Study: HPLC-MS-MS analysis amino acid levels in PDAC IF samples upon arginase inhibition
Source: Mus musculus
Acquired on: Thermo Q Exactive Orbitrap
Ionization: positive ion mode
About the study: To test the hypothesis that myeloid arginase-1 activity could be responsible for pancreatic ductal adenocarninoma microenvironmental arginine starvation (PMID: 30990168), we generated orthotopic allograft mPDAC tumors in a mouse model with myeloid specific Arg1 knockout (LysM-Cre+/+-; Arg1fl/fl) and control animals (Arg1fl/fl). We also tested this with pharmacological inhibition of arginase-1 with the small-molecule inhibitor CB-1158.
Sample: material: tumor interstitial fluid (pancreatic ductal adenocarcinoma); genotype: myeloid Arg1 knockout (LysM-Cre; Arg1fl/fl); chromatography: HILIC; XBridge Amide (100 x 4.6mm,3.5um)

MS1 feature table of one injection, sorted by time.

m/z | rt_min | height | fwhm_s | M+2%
244.0940 | 8.45 | 1.9e5 | 13 | -
169.9647 | 8.45 | 1.3e5 | 7 | -
134.1173 | 8.45 | 1.1e5 | 18 | -
227.2227 | 8.45 | 7.7e4 | 24 | -
153.9910 | 8.48 | 2.2e5 | 9 | -
221.1606 | 8.48 | 1.7e5 | 9 | -
130.1588 | 8.48 | 9.0e4 | 20 | -
123.0845 | 8.48 | 8.5e4 | 14 | -
103.0389 | 8.48 | 8.1e4 | 6 | -
263.0867 | 8.48 | 4.9e4 | 6 | -
191.1246 | 8.50 | 4.3e5 | 11 | -
92.0163 | 8.50 | 4.2e5 | 11 | -
220.1652 | 8.50 | 1.9e5 | 10 | -
161.1533 | 8.50 | 1.6e5 | 7 | -
160.1334 | 8.50 | 1.1e5 | 13 | -
102.0913 | 8.50 | 1.1e5 | 43 | -
249.1552 | 8.52 | 4.6e5 | 17 | -
134.0185 | 8.52 | 4.6e5 | 11 | -
367.1490 | 8.52 | 4.1e5 | 11 | -
90.0526 | 8.52 | 3.9e5 | 11 | -
163.0793 | 8.52 | 3.4e5 | 7 | -
131.3727 | 8.52 | 2.3e5 | 10 | -
165.9662 | 8.52 | 2.1e5 | 11 | -
279.1910 | 8.52 | 1.6e5 | 10 | -
75.0570 | 8.52 | 1.2e5 | 28 | -
406.1029 | 8.52 | 1.1e5 | 9 | -
290.1594 | 8.52 | 6.9e4 | 9 | -
208.1621 | 8.52 | 5.8e4 | 17 | -
285.1275 | 8.55 | 7.7e5 | 8 | -
162.1014 | 8.55 | 6.3e5 | 13 | -
192.0144 | 8.55 | 5.2e5 | 8 | -
162.0875 | 8.55 | 4.8e5 | 11 | -
149.9927 | 8.55 | 4.6e5 | 11 | -
162.1242 | 8.55 | 4.0e5 | 14 | -
162.0972 | 8.55 | 3.9e5 | 11 | -
176.0408 | 8.55 | 3.3e5 | 7 | -
132.7875 | 8.55 | 2.5e5 | 8 | -
255.0645 | 8.55 | 1.9e5 | 10 | -
132.7856 | 8.55 | 1.1e5 | 17 | -
177.0740 | 8.55 | 7.9e4 | 6 | -
190.1296 | 8.57 | 7.5e5 | 17 | -
152.0219 | 8.57 | 3.0e5 | 11 | -
131.3711 | 8.57 | 2.2e5 | 8 | -
207.9880 | 8.57 | 1.9e5 | 8 | -
416.1970 | 8.57 | 1.9e5 | 7 | -
155.0554 | 8.57 | 1.2e5 | 8 | -
87.0785 | 8.57 | 1.1e5 | 13 | -
84.0574 | 8.57 | 6.1e4 | 24 | -
264.1427 | 8.60 | 3.2e5 | 10 | -
91.0519 | 8.60 | 2.3e5 | 14 | -
135.0884 | 8.60 | 2.1e5 | 10 | -
93.0587 | 8.60 | 1.5e5 | 16 | -
75.0568 | 8.60 | 9.8e4 | 8 | -
308.0899 | 8.62 | 7.0e5 | 14 | -
427.1340 | 8.62 | 4.5e5 | 7 | -
132.0848 | 8.62 | 4.3e5 | 13 | -
90.0519 | 8.62 | 4.2e5 | 11 | -
132.0243 | 8.62 | 4.1e5 | 11 | -
90.0512 | 8.62 | 2.2e5 | 14 | -
72.0551 | 8.62 | 1.1e5 | 11 | -
106.0456 | 8.62 | 6.6e4 | 30 | -
64.5263 | 8.64 | 6.1e5 | 11 | -
378.0680 | 8.64 | 1.5e5 | 14 | -
124.0788 | 8.64 | 1.3e5 | 13 | -
195.1224 | 8.64 | 1.3e5 | 52 | -
60.0806 | 8.64 | 1.1e5 | 18 | -
217.1294 | 8.64 | 1.1e5 | 7 | -
78.0671 | 8.67 | 4.5e5 | 13 | -
124.0724 | 8.67 | 4.2e5 | 13 | -
221.0181 | 8.67 | 2.1e5 | 11 | -
258.2194 | 8.67 | 1.8e5 | 12 | -
114.0546 | 8.67 | 1.1e5 | 16 | -
121.0624 | 8.67 | 1.1e5 | 10 | -
361.2088 | 8.69 | 1.9e5 | 11 | -
71.0718 | 8.69 | 1.8e5 | 11 | -
262.1283 | 8.69 | 1.8e5 | 8 | -
161.0917 | 8.69 | 1.4e5 | 14 | -
222.0586 | 8.69 | 1.1e5 | 7 | -
80.0494 | 8.69 | 1.1e5 | 36 | -
142.0861 | 8.69 | 9.8e4 | 35 | -
190.1433 | 8.69 | 8.7e4 | 13 | -
60.0800 | 8.69 | 8.6e4 | 27 | -
107.0652 | 8.71 | 7.6e5 | 14 | -
148.0418 | 8.71 | 2.6e5 | 9 | -
129.1046 | 8.71 | 2.0e5 | 39 | -
277.0827 | 8.71 | 2.0e5 | 10 | -
191.1023 | 8.71 | 1.9e5 | 16 | -
236.9921 | 8.71 | 1.1e5 | 14 | -
124.9990 | 8.74 | 7.6e5 | 13 | -
148.0681 | 8.74 | 5.7e5 | 12 | -
86.0964 | 8.74 | 5.6e5 | 38 | -
148.0516 | 8.74 | 4.5e5 | 12 | -
148.0699 | 8.74 | 3.2e5 | 9 | -
192.0239 | 8.74 | 2.5e5 | 13 | -
147.9984 | 8.74 | 2.2e5 | 10 | -
98.9836 | 8.74 | 2.2e5 | 13 | -
207.9979 | 8.74 | 2.1e5 | 13 | -
71.0723 | 8.74 | 2.0e5 | 6 | -
427.1445 | 8.74 | 1.6e5 | 9 | -
223.9723 | 8.74 | 1.5e5 | 10 | -
252.1432 | 8.74 | 1.3e5 | 17 | -
133.0316 | 8.74 | 1.2e5 | 17 | -
96.0442 | 8.74 | 9.2e4 | 43 | -
127.0802 | 8.74 | 9.0e4 | 10 | -
194.0484 | 8.74 | 8.2e4 | 12 | -
189.0869 | 8.74 | 7.9e4 | 22 | -
85.0282 | 8.74 | 5.7e4 | 12 | -
153.0707 | 8.76 | 6.7e5 | 12 | -
198.1235 | 8.76 | 3.9e5 | 16 | -
470.2254 | 8.76 | 3.4e5 | 9 | -
131.0339 | 8.76 | 3.3e5 | 12 | -
362.0831 | 8.76 | 2.9e5 | 12 | -
284.1060 | 8.76 | 2.5e5 | 13 | -
89.0548 | 8.76 | 2.4e5 | 9 | -
153.0768 | 8.76 | 2.1e5 | 10 | -
256.1836 | 8.76 | 1.9e5 | 9 | -
98.9830 | 8.76 | 1.9e5 | 12 | -
219.0973 | 8.76 | 1.7e5 | 12 | -
262.2007 | 8.76 | 1.3e5 | 12 | -
130.0425 | 8.76 | 1.3e5 | 16 | -
217.1542 | 8.76 | 1.2e5 | 9 | -
64.7772 | 8.76 | 1.0e5 | 12 | -
146.0924 | 8.78 | 7.2e5 | 13 | -
258.1552 | 8.78 | 7.2e5 | 10 | -
258.0598 | 8.78 | 5.8e5 | 10 | -
256.1876 | 8.78 | 5.3e5 | 9 | -
317.1575 | 8.78 | 3.1e5 | 17 | -
130.0543 | 8.78 | 2.8e5 | 16 | -
403.1948 | 8.78 | 2.6e5 | 12 | -
357.2122 | 8.78 | 1.9e5 | 12 | -
189.1231 | 8.78 | 1.9e5 | 13 | -
412.1119 | 8.78 | 1.1e5 | 6 | -
175.0712 | 8.78 | 9.9e4 | 12 | -
175.1095 | 8.78 | 7.2e4 | 13 | -
75.0570 | 8.78 | 6.3e4 | 9 | -
336.0870 | 8.81 | 6.7e5 | 7 | -
129.0657 | 8.81 | 5.8e5 | 14 | -
258.2500 | 8.81 | 2.8e5 | 13 | -
486.2198 | 8.81 | 2.5e5 | 12 | -
173.0919 | 8.81 | 2.4e5 | 23 | -
176.1279 | 8.81 | 2.0e5 | 12 | -
332.0745 | 8.81 | 1.6e5 | 17 | -
187.1261 | 8.81 | 1.2e5 | 20 | -
108.0573 | 8.81 | 1.2e5 | 9 | -
101.0344 | 8.81 | 1.1e5 | 7 | -
160.0969 | 8.81 | 9.2e4 | 16 | -
193.1544 | 8.83 | 6.6e5 | 13 | -
495.1467 | 8.83 | 4.6e5 | 9 | -
117.0657 | 8.83 | 2.9e5 | 13 | -
261.1446 | 8.83 | 2.8e5 | 7 | -
131.0469 | 8.83 | 2.1e5 | 15 | -
130.0563 | 8.83 | 1.9e5 | 12 | -
369.2122 | 8.83 | 1.5e5 | 12 | -
140.0429 | 8.83 | 1.4e5 | 12 | -
127.0865 | 8.83 | 1.0e5 | 32 | -
86.0599 | 8.86 | 2.8e5 | 13 | -
191.0400 | 8.86 | 2.2e5 | 12 | -
60.0810 | 8.86 | 1.9e5 | 9 | -
190.1183 | 8.86 | 1.3e5 | 12 | -
187.0302 | 8.86 | 1.2e5 | 9 | -
160.1079 | 8.86 | 1.1e5 | 12 | -
157.0971 | 8.86 | 9.8e4 | 29 | -
205.1294 | 8.88 | 5.6e5 | 9 | -
144.0656 | 8.88 | 5.0e5 | 13 | -
87.0440 | 8.88 | 3.9e5 | 14 | -
222.1444 | 8.88 | 2.7e5 | 9 | -
276.0003 | 8.88 | 2.2e5 | 15 | -
224.1252 | 8.88 | 2.2e5 | 10 | -
293.1452 | 8.88 | 1.3e5 | 6 | -
138.0522 | 8.88 | 9.6e4 | 10 | -
82.0480 | 8.88 | 8.0e4 | 36 | -
116.1068 | 8.88 | 5.2e4 | 9 | -
101.0709 | 8.91 | 7.9e5 | 14 | -
213.1231 | 8.91 | 6.6e5 | 17 | -
453.1001 | 8.91 | 4.2e5 | 9 | -
106.0862 | 8.91 | 2.7e5 | 12 | -
207.0139 | 8.91 | 2.5e5 | 13 | -
469.0736 | 8.91 | 2.5e5 | 9 | -
152.1410 | 8.91 | 2.4e5 | 13 | -
98.0576 | 8.91 | 1.7e5 | 10 | -
217.0601 | 8.91 | 1.4e5 | 12 | -
165.0507 | 8.91 | 1.3e5 | 16 | -
268.1039 | 8.91 | 1.2e5 | 19 | -
171.1127 | 8.91 | 1.1e5 | 13 | -
145.0970 | 8.91 | 9.7e4 | 17 | -
475.1075 | 8.91 | 7.8e4 | 6 | -
98.0600 | 8.91 | 5.3e4 | 9 | -
117.0842 | 8.93 | 7.3e5 | 6 | -
160.1248 | 8.93 | 6.0e5 | 13 | -
147.1146 | 8.93 | 2.7e5 | 12 | -
327.1880 | 8.93 | 2.1e5 | 7 | -
193.9823 | 8.93 | 1.4e5 | 12 | -
92.0463 | 8.93 | 1.4e5 | 15 | -
371.1312 | 8.93 | 1.3e5 | 7 | -
380.1428 | 8.93 | 1.3e5 | 6 | -
298.0082 | 8.93 | 1.1e5 | 10 | -
243.0987 | 8.93 | 8.1e4 | 17 | -
152.1503 | 8.93 | 7.9e4 | 12 | -
371.1116 | 8.93 | 7.7e4 | 10 | -
229.1179 | 8.95 | 6.8e5 | 12 | -
88.0392 | 8.95 | 4.3e5 | 13 | -
74.0783 | 8.95 | 3.1e5 | 7 | -
418.1569 | 8.95 | 3.0e5 | 7 | -
88.0756 | 8.95 | 2.5e5 | 180 | -
174.1486 | 8.95 | 2.5e5 | 13 | -
391.1577 | 8.95 | 1.9e5 | 7 | -
276.1911 | 8.95 | 1.9e5 | 12 | -
245.1140 | 8.95 | 1.8e5 | 32 | -
195.0026 | 8.95 | 1.8e5 | 10 | -
74.0236 | 8.95 | 1.6e5 | 13 | -
176.1390 | 8.95 | 1.4e5 | 17 | -
157.0607 | 8.95 | 1.3e5 | 13 | -
272.0171 | 8.95 | 1.3e5 | 17 | -
199.1804 | 8.95 | 1.0e5 | 26 | -
231.1445 | 8.95 | 1.0e5 | 7 | -
146.1269 | 8.95 | 9.1e4 | 9 | -
199.0388 | 8.95 | 8.9e4 | 23 | -
281.0283 | 8.95 | 8.4e4 | 15 | -
139.0865 | 8.95 | 7.6e4 | 19 | -
163.1326 | 8.95 | 7.4e4 | 19 | -
346.3309 | 8.95 | 6.8e4 | 13 | -
182.0314 | 8.95 | 6.6e4 | 19 | -
208.1622 | 8.95 | 5.0e4 | 12 | -
198.0846 | 8.98 | 6.3e5 | 10 | -
157.0737 | 8.98 | 5.0e5 | 9 | -
121.0873 | 8.98 | 4.8e5 | 12 | -
356.2145 | 8.98 | 4.0e5 | 9 | -
116.0341 | 8.98 | 3.7e5 | 16 | -
336.1883 | 8.98 | 3.0e5 | 7 | -
345.1995 | 8.98 | 2.7e5 | 7 | -
383.2129 | 8.98 | 2.3e5 | 9 | -
167.0923 | 8.98 | 1.6e5 | 9 | -
114.0913 | 8.98 | 1.6e5 | 62 | -
177.0999 | 8.98 | 1.5e5 | 12 | -
274.9589 | 8.98 | 1.3e5 | 10 | -
99.0552 | 8.98 | 9.6e4 | 23 | -
185.1645 | 8.98 | 8.0e4 | 12 | -
310.1754 | 8.98 | 6.8e4 | 9 | -
257.9326 | 9.00 | 5.7e5 | 12 | -
239.1725 | 9.00 | 5.3e5 | 10 | -
87.0552 | 9.00 | 4.9e5 | 12 | -
205.0816 | 9.00 | 4.8e5 | 12 | -
138.1136 | 9.00 | 4.0e5 | 12 | -
187.0695 | 9.00 | 3.2e5 | 10 | -
178.0584 | 9.00 | 2.9e5 | 12 | -
434.1308 | 9.00 | 1.6e5 | 7 | -
113.0708 | 9.00 | 1.6e5 | 14 | -
140.0016 | 9.00 | 1.3e5 | 30 | -
298.0520 | 9.00 | 1.2e5 | 10 | -
291.0818 | 9.00 | 1.2e5 | 7 | -
200.0228 | 9.00 | 1.1e5 | 26 | -
360.2281 | 9.00 | 1.0e5 | 6 | -
204.0986 | 9.00 | 9.8e4 | 7 | -
146.9802 | 9.00 | 9.6e4 | 42 | -
63.0483 | 9.00 | 9.2e4 | 10 | -
109.0535 | 9.00 | 8.5e4 | 7 | -
97.0760 | 9.00 | 8.1e4 | 33 | -
150.0758 | 9.00 | 6.5e4 | 9 | -
173.0207 | 9.03 | 7.2e5 | 14 | -
161.1304 | 9.03 | 7.1e5 | 12 | -
177.0878 | 9.03 | 6.4e5 | 10 | -
399.1873 | 9.03 | 2.6e5 | 7 | -
202.0979 | 9.03 | 2.4e5 | 9 | -
111.0916 | 9.03 | 2.2e5 | 23 | -
205.1195 | 9.03 | 2.2e5 | 13 | -
163.1088 | 9.03 | 2.1e5 | 10 | -
134.1108 | 9.03 | 1.6e5 | 10 | -
134.0577 | 9.03 | 1.4e5 | 15 | -
225.0831 | 9.03 | 1.3e5 | 10 | -
222.0546 | 9.03 | 1.3e5 | 30 | -
241.0494 | 9.03 | 1.3e5 | 38 | -
75.0570 | 9.03 | 9.8e4 | 14 | -
421.1687 | 9.03 | 9.3e4 | 6 | -
210.9763 | 9.03 | 7.5e4 | 9 | -
111.0552 | 9.03 | 7.1e4 | 26 | -
220.0722 | 9.05 | 5.3e5 | 9 | -
215.2227 | 9.05 | 3.2e5 | 9 | -
134.1286 | 9.05 | 2.8e5 | 16 | -
437.1432 | 9.05 | 2.8e5 | 7 | -
192.9984 | 9.05 | 2.7e5 | 10 | -
160.1544 | 9.05 | 2.6e5 | 10 | -
191.0660 | 9.05 | 2.1e5 | 12 | -
276.1183 | 9.05 | 1.5e5 | 9 | -
129.1385 | 9.05 | 1.3e5 | 7 | -
211.2730 | 9.05 | 1.3e5 | 9 | -
365.1046 | 9.05 | 1.0e5 | 10 | -
205.0416 | 9.05 | 9.8e4 | 7 | -
234.1557 | 9.05 | 8.8e4 | 10 | -
171.0162 | 9.05 | 8.7e4 | 9 | -
243.0553 | 9.05 | 8.5e4 | 6 | -
190.0472 | 9.05 | 7.4e4 | 10 | -
321.1305 | 9.05 | 6.7e4 | 10 | -
365.1565 | 9.05 | 6.4e4 | 9 | -
227.2225 | 9.05 | 6.0e4 | 6 | -
169.0972 | 9.05 | 4.3e4 | 10 | -
360.1493 | 9.08 | 6.7e5 | 13 | -
291.9743 | 9.08 | 2.9e5 | 13 | -
165.9874 | 9.08 | 2.8e5 | 10 | -
219.0666 | 9.08 | 2.4e5 | 7 | -
386.0255 | 9.08 | 1.9e5 | 22 | -
159.1926 | 9.08 | 1.8e5 | 9 | -
161.0811 | 9.08 | 1.7e5 | 9 | -
236.0404 | 9.08 | 1.2e5 | 9 | -
169.9945 | 9.08 | 1.2e5 | 7 | -
109.0759 | 9.08 | 1.0e5 | 22 | -
202.0403 | 9.08 | 9.5e4 | 7 | -
170.1284 | 9.08 | 8.1e4 | 7 | -
429.0442 | 9.08 | 7.3e4 | 7 | -
96.0443 | 9.08 | 7.1e4 | 20 | -
230.9428 | 9.08 | 6.8e4 | 7 | -
104.1033 | 9.08 | 6.8e4 | 9 | -
252.0144 | 9.10 | 7.9e5 | 10 | -
74.0785 | 9.10 | 7.5e5 | 18 | -
259.0293 | 9.10 | 6.5e5 | 10 | -
114.0315 | 9.10 | 6.0e5 | 17 | -
96.9275 | 9.10 | 4.6e5 | 6 | -
222.9878 | 9.10 | 3.4e5 | 13 | -
325.0425 | 9.10 | 3.2e5 | 15 | -
475.0992 | 9.10 | 1.6e5 | 6 | -
233.0783 | 9.10 | 9.3e4 | 12 | -
324.0585 | 9.10 | 7.3e4 | 10 | -
423.9813 | 9.10 | 7.1e4 | 12 | -
231.0973 | 9.10 | 6.4e4 | 9 | -
119.0999 | 9.10 | 5.4e4 | 12 | -
62.0602 | 9.12 | 7.2e5 | 29 | -
212.0428 | 9.12 | 5.8e5 | 12 | -
200.0681 | 9.12 | 5.2e5 | 7 | -
184.0731 | 9.12 | 5.1e5 | 9 | -
139.0154 | 9.12 | 4.2e5 | 9 | -
156.0420 | 9.12 | 2.5e5 | 9 | -
209.9563 | 9.12 | 2.2e5 | 16 | -
237.9786 | 9.12 | 1.6e5 | 16 | -
294.9869 | 9.12 | 1.5e5 | 7 | -
256.0279 | 9.12 | 1.5e5 | 10 | -
187.9664 | 9.12 | 1.2e5 | 12 | -
339.0339 | 9.12 | 1.1e5 | 9 | -
250.9304 | 9.12 | 9.9e4 | 15 | -
362.9982 | 9.12 | 8.9e4 | 10 | -
175.1101 | 9.12 | 7.1e4 | 22 | -
356.9868 | 9.12 | 6.4e4 | 6 | -
258.0276 | 9.12 | 6.2e4 | 6 | -
112.0504 | 9.12 | 5.9e4 | 12 | -
246.9168 | 9.15 | 6.3e5 | 15 | -
249.9987 | 9.15 | 2.4e5 | 12 | -
489.1138 | 9.15 | 2.3e5 | 10 | -
283.9452 | 9.15 | 1.5e5 | 10 | -
338.9760 | 9.15 | 1.5e5 | 10 | -
361.1525 | 9.15 | 1.2e5 | 10 | -
219.9172 | 9.15 | 1.1e5 | 7 | -
282.0499 | 9.15 | 8.9e4 | 7 | -
266.1514 | 9.15 | 8.8e4 | 14 | -
153.9491 | 9.15 | 7.0e4 | 12 | -
381.0786 | 9.17 | 7.6e5 | 13 | 8
248.9324 | 9.17 | 7.5e5 | 15 | -
394.0421 | 9.17 | 7.3e5 | 9 | -
355.0078 | 9.17 | 6.6e5 | 10 | -
231.9883 | 9.17 | 6.3e5 | 13 | 14
369.0000 | 9.17 | 6.2e5 | 10 | -
240.9993 | 9.17 | 5.5e5 | 14 | -
391.0652 | 9.17 | 4.2e5 | 10 | -
406.9558 | 9.17 | 3.7e5 | 9 | -
279.9383 | 9.17 | 3.2e5 | 10 | -
210.9403 | 9.17 | 3.1e5 | 13 | -
286.8882 | 9.17 | 3.0e5 | 12 | -
284.8725 | 9.17 | 2.6e5 | 12 | -
400.9542 | 9.17 | 2.4e5 | 12 | -
452.9847 | 9.17 | 2.3e5 | 7 | -
419.0346 | 9.17 | 2.2e5 | 9 | -
306.9490 | 9.17 | 2.1e5 | 9 | -
152.0219 | 9.17 | 2.1e5 | 17 | -
212.8513 | 9.17 | 1.8e5 | 9 | -
429.0214 | 9.17 | 1.8e5 | 9 | -
377.9149 | 9.17 | 1.7e5 | 9 | -
492.0194 | 9.17 | 1.6e5 | 6 | -
372.0708 | 9.17 | 1.6e5 | 9 | -
269.9440 | 9.17 | 1.5e5 | 7 | -
329.9649 | 9.17 | 1.4e5 | 9 | -
77.9263 | 9.17 | 1.4e5 | 7 | -
357.0060 | 9.17 | 1.3e5 | 7 | -
137.6898 | 9.17 | 1.2e5 | 13 | -
276.9272 | 9.17 | 1.1e5 | 10 | -
242.9975 | 9.17 | 1.1e5 | 9 | -
342.0689 | 9.17 | 1.0e5 | 10 | -
455.0108 | 9.17 | 9.8e4 | 9 | -
140.9173 | 9.17 | 8.7e4 | 13 | -
396.0401 | 9.17 | 8.6e4 | 7 | -
249.9279 | 9.17 | 7.3e4 | 7 | -
286.8707 | 9.17 | 7.3e4 | 7 | -
381.9220 | 9.17 | 7.3e4 | 7 | -
315.0668 | 9.17 | 6.9e4 | 10 | -
481.0345 | 9.17 | 6.7e4 | 7 | -
168.8621 | 9.17 | 5.7e4 | 7 | -
151.9509 | 9.20 | 5.2e5 | 14 | -
306.9376 | 9.20 | 2.5e5 | 14 | -
444.9103 | 9.20 | 2.1e5 | 12 | -
204.0864 | 9.20 | 1.8e5 | 13 | -
344.8933 | 9.20 | 1.4e5 | 10 | -
138.9319 | 9.20 | 1.4e5 | 10 | -
223.9718 | 9.20 | 1.2e5 | 14 | -
136.9254 | 9.20 | 1.1e5 | 10 | -
